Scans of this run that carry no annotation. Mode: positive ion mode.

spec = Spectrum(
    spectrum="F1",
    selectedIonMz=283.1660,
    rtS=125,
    data=[(283.1658, 100), (162.0923, 20), (265.1562, 13), (197.1298, 12), (163.0401, 4)]
)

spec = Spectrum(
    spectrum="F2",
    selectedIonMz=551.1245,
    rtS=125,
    data=[(163.0393, 100), (195.0883, 34), (411.0638, 18), (429.0715, 10), (273.0280, 9), (164.0447, 8), (135.0444, 7), (430.0717, 5), (163.0046, 4), (374.0727, 4), (377.0760, 4), (405.0687, 4), (145.0263, 4), (249.0302, 4)]
)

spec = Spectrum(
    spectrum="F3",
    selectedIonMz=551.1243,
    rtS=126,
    data=[(163.0389, 100), (195.0883, 26), (411.0557, 21), (429.0746, 20), (145.0268, 9), (135.0425, 7), (393.0484, 7), (255.0208, 6), (187.0316, 6), (323.0421, 6), (196.0919, 5), (273.0295, 5), (369.0510, 5), (231.0166, 4)]
)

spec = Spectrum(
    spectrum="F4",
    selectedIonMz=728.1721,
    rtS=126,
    data=[(377.0847, 100), (163.0388, 31), (378.0878, 14), (355.1010, 8), (164.0419, 4)]
)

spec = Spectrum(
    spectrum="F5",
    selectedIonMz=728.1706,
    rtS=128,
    data=[(377.0847, 100), (163.0387, 37), (378.0876, 12), (355.1025, 7), (164.0415, 4)]
)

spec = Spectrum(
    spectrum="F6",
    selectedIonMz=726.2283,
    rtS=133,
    data=[(377.0847, 100), (163.0389, 86), (355.1031, 20), (164.0431, 9), (374.0772, 6), (378.0888, 4), (359.0742, 4)]
)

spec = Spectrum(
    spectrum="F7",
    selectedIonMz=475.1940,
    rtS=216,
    data=[(475.1928, 100), (263.0890, 12), (216.1231, 12), (277.1044, 7), (175.0380, 6), (204.0740, 6)]
)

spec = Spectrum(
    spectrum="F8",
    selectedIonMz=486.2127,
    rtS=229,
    data=[(323.1274, 100), (291.1027, 29), (324.1317, 18), (263.1051, 10), (292.1086, 9), (308.1064, 8), (383.1504, 7), (259.0790, 6), (325.1364, 4), (231.0754, 4), (277.0796, 4), (293.0822, 4), (276.0776, 3)]
)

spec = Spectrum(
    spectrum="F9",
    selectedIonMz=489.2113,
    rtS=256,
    data=[(489.2090, 100), (414.1657, 38), (189.0527, 26), (415.1687, 13), (291.1200, 13), (217.0841, 12), (203.0673, 9), (190.0535, 4), (204.0739, 4), (277.1067, 4), (399.1420, 3), (459.1952, 3), (292.1222, 2), (413.1616, 2)]
)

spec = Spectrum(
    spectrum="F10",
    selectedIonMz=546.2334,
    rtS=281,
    data=[(179.0706, 100), (351.1227, 60), (161.0610, 22), (291.1021, 17), (352.1260, 15), (180.0735, 14), (151.0766, 13), (323.1273, 12), (259.0948, 11), (137.0589, 10), (147.0445, 9), (383.1467, 8), (119.0495, 7), (221.0795, 7)]
)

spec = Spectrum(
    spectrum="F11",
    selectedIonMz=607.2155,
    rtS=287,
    data=[(410.1340, 100), (412.1496, 51), (605.2018, 45), (607.2165, 33), (189.0509, 21), (411.1373, 19), (395.1112, 12), (413.1558, 11), (392.1234, 8), (380.1234, 8), (397.1228, 8), (379.1158, 7), (575.1895, 5), (371.1052, 4)]
)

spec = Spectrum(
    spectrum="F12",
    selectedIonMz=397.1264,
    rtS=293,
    data=[(131.0490, 100), (148.0517, 78), (163.0758, 42), (132.0526, 12), (161.0599, 10), (149.0552, 9), (103.0551, 8), (162.0671, 8), (185.0591, 4), (164.0785, 4)]
)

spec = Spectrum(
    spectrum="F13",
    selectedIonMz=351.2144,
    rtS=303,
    data=[(351.2148, 100), (349.1961, 10)]
)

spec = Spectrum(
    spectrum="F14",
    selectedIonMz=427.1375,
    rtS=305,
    data=[(178.0623, 100), (161.0600, 71), (193.0844, 28), (133.0638, 17), (179.0666, 15), (191.0699, 10), (192.0829, 9), (215.0687, 8), (162.0632, 6), (115.0547, 6), (146.0358, 5), (425.2561, 5), (289.1002, 5), (105.0689, 4)]
)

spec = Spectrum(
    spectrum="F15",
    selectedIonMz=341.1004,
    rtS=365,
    data=[(199.0757, 100), (184.0506, 10), (200.0761, 10), (171.0818, 4), (156.0601, 3)]
)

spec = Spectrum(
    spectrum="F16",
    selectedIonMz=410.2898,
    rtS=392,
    data=[(112.0393, 100), (410.2906, 80)]
)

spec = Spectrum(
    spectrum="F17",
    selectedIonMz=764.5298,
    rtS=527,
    data=[(184.0728, 100), (623.5038, 34), (624.5073, 15), (625.5182, 9), (185.0783, 9), (761.5917, 5), (762.5157, 4), (762.6002, 4), (186.0807, 4), (306.2741, 3), (577.5269, 3), (307.2866, 3)]
)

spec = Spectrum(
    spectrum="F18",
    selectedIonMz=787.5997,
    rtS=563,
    data=[(184.0734, 100), (185.0766, 20), (784.5757, 10), (186.0780, 7)]
)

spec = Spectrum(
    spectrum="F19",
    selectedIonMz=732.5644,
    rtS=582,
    data=[(184.0739, 100), (552.4981, 31), (280.2658, 19), (570.5103, 18), (553.5066, 12), (534.4887, 10), (298.2770, 10), (262.2542, 10), (263.2368, 7), (728.9978, 6), (730.5388, 6), (590.4810, 6), (595.4713, 5), (589.4771, 5)]
)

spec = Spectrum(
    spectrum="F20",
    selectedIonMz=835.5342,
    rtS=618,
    data=[(575.5042, 100), (184.0734, 52), (576.5063, 41), (577.5138, 9), (832.5839, 5), (313.2731, 4), (263.2385, 4), (239.2380, 4), (185.0768, 3)]
)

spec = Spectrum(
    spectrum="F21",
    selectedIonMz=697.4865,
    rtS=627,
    data=[(599.5032, 100), (600.5099, 46), (263.2376, 25), (603.5363, 25), (337.2731, 19), (559.4786, 16), (601.5118, 13), (155.0085, 9), (598.4916, 8), (602.5197, 8), (695.4653, 7), (245.2275, 7), (95.0847, 6), (265.2537, 6)]
)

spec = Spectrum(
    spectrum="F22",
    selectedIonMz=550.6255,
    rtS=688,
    data=[(550.6303, 100), (109.1034, 4)]
)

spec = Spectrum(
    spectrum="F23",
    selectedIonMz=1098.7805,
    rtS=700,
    data=[(307.2640, 100), (263.2375, 27), (308.2660, 23), (245.2275, 15), (309.2828, 11), (1007.6526, 7), (133.0864, 7), (239.1518, 7), (264.2433, 5), (151.1095, 4), (1009.6655, 4), (123.1180, 4), (177.1100, 3), (283.1735, 3)]
)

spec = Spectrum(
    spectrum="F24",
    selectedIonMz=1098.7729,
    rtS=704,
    data=[(307.2634, 100), (263.2375, 23), (308.2646, 20), (309.2771, 16), (245.2277, 8), (264.2397, 7), (1007.6472, 6), (1009.6627, 6), (310.2826, 5), (95.0861, 5), (177.1132, 5), (133.0865, 4), (865.6341, 4), (149.1314, 4)]
)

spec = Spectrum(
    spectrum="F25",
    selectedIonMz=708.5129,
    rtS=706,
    data=[(663.4511, 100), (607.3895, 93), (551.3276, 88), (495.2684, 55), (608.3954, 50), (664.4564, 49), (552.3318, 42), (496.2692, 31), (665.4651, 13), (609.3953, 10), (440.2026, 9), (184.0741, 8), (439.2060, 7), (553.3308, 7)]
)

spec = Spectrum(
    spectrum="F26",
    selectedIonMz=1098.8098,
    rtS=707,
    data=[(307.2620, 100), (1098.8108, 61), (263.2353, 25), (308.2672, 21), (309.2781, 20), (245.2262, 11), (1096.8064, 8), (123.1170, 7), (133.0840, 7), (1007.6443, 5), (1008.6613, 5), (281.2478, 4), (166.0917, 4), (585.3967, 4)]
)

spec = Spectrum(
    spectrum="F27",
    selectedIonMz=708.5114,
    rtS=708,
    data=[(663.4539, 100), (607.3912, 89), (551.3283, 86), (495.2642, 66), (664.4567, 41), (608.3907, 39), (552.3300, 28), (496.2687, 22), (665.4601, 9), (609.3963, 9), (439.2067, 8), (553.3335, 8), (184.0741, 5), (664.3931, 4)]
)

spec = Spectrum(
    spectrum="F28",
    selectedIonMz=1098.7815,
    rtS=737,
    data=[(307.2631, 100), (308.2669, 21), (263.2391, 19), (309.2755, 13), (133.0870, 10), (245.2263, 6), (283.1752, 6), (193.1598, 5), (264.2398, 5), (89.0593, 5), (310.2815, 5), (1096.7817, 5), (149.1339, 4), (1009.6587, 4)]
)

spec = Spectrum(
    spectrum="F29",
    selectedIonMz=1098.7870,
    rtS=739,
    data=[(307.2634, 100), (1098.7738, 61), (263.2368, 28), (308.2679, 21), (309.2777, 13), (245.2275, 11), (133.0880, 10), (264.2413, 7), (281.2503, 6), (1007.6506, 6), (109.1018, 6), (95.0847, 6), (310.2806, 5), (149.1319, 4)]
)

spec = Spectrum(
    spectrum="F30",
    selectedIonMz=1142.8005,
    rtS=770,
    data=[(307.2637, 100), (1142.8083, 41), (308.2679, 15), (245.2246, 13), (263.2363, 13), (133.0874, 10), (309.2745, 6), (165.0906, 6), (239.1504, 5), (311.2928, 5), (177.1100, 5), (195.1237, 4), (865.6356, 4), (283.1747, 4)]
)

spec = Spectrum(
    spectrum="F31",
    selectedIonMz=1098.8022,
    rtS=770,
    data=[(307.2631, 100), (308.2671, 26), (263.2364, 22), (245.2267, 11), (309.2769, 11), (133.0864, 7), (1007.6514, 6), (246.2307, 6), (239.1427, 5), (177.1108, 5), (1096.7928, 5), (195.1246, 4), (1009.6397, 4), (1097.2867, 4)]
)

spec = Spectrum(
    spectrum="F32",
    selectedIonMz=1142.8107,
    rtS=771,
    data=[(307.2638, 100), (1142.8103, 55), (308.2660, 23), (263.2355, 22), (245.2303, 14), (133.0855, 9), (1141.3043, 7), (264.2376, 7), (239.1515, 5), (283.1768, 5), (89.0632, 5), (177.1113, 5), (109.1033, 4), (909.6694, 4)]
)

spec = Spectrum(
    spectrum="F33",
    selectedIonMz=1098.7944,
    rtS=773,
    data=[(307.2627, 100), (1098.7793, 60), (308.2668, 24), (263.2370, 23), (309.2791, 14), (1007.6477, 10), (245.2275, 9), (1097.2904, 8), (133.0880, 8), (123.1184, 6), (239.1521, 5), (264.2448, 4), (1052.6858, 4), (161.1314, 4)]
)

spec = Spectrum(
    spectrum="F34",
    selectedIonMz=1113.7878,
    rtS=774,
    data=[(307.2652, 100), (1113.7792, 43), (308.2673, 27), (263.2354, 14), (309.2802, 11), (133.0862, 10), (245.2276, 9), (163.1523, 6), (179.1837, 5), (264.2471, 5), (1112.1002, 5), (838.5076, 5), (1111.8174, 5), (395.3169, 5)]
)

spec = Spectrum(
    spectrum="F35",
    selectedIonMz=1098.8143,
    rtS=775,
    data=[(307.2614, 100), (1098.7982, 56), (308.2672, 25), (263.2358, 18), (245.2271, 12), (309.2762, 10), (1096.7970, 8), (195.1228, 8), (264.2378, 6), (133.0858, 6), (239.1508, 6), (1007.6656, 5), (281.2495, 5), (1008.6569, 4)]
)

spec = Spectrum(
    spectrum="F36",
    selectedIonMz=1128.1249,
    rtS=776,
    data=[(307.2640, 100), (1128.1272, 60), (263.2348, 32), (308.2667, 25), (133.0845, 12), (245.2253, 10), (327.2033, 8), (97.1030, 7), (149.1326, 6), (177.1107, 6), (165.1235, 5), (1095.7020, 5), (264.2432, 5)]
)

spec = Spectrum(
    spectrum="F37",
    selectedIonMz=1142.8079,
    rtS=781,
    data=[(307.2633, 100), (1142.8062, 47), (308.2702, 25), (263.2360, 24), (133.0873, 7), (195.1254, 7), (89.0600, 6), (1140.8202, 6), (351.2880, 6), (177.1149, 5), (264.2445, 5), (245.2260, 5), (165.0929, 5), (281.2478, 5)]
)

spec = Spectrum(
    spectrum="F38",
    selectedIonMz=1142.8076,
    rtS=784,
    data=[(307.2629, 100), (1142.8203, 39), (263.2382, 24), (308.2656, 22), (245.2260, 14), (133.0845, 8), (1095.6951, 7), (309.2712, 6), (89.0613, 5), (161.1331, 5), (289.2513, 5), (239.1478, 5), (264.2416, 5), (1140.8444, 4)]
)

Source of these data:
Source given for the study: food metagenome
Instrument: maXis
Extract: ethanol-water (19:1)
Setting: solid material, frozen
Food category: food_source_plant
Method: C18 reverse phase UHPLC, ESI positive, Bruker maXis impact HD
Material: Sunflower_seeds_hulled_unroasted_without_salt
Study: GFOP - Food - Beverage - Data set 1
